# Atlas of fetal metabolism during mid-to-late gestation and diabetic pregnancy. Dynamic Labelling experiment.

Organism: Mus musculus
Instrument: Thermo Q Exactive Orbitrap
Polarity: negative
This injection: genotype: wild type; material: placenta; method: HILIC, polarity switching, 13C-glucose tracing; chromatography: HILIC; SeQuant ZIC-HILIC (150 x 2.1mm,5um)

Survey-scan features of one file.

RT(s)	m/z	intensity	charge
72	292.1910	9.6e3	-
72	100.0390	8.6e3	-
72	94.9824	7.4e3	-
76	194.9817	9.1e3	-
76	907.8013	8.7e3	-
76	166.0645	8.0e3	-
76	163.0387	8.0e3	-
76	841.8301	6.7e3	-
79	223.1077	8.8e3	-
79	580.3097	7.9e3	-
82	166.0463	2.7e4	-
82	434.8536	1.1e4	-
82	318.9213	1.1e4	-
82	540.8177	9.9e3	-
82	155.0894	8.6e3	-
82	424.8853	8.5e3	-
82	746.7422	8.2e3	-
82	88.0390	7.2e3	-
86	264.1596	8.6e3	-
92	547.2815	1.7e5	-
95	423.4193	1.7e5	-
95	309.1719	1.7e5	-
95	838.5587	9.7e4	-
98	183.1377	1.2e5	-
98	221.1534	5.7e4	-
101	169.1221	1.2e5	-
101	249.1484	9.2e4	-
104	199.1327	1.2e5	-
104	816.5375	9.9e4	-
104	895.5864	9.7e4	1
104	167.0524	5.2e4	-
107	148.9511	1.5e5	-
107	298.2739	1.3e5	-
107	139.1114	1.3e5	-
107	185.1169	1.3e5	-
107	238.1266	1.2e5	-
107	159.1012	1.0e5	-
107	145.0492	1.0e5	-
107	274.2180	9.6e4	-
107	143.0699	8.7e4	-
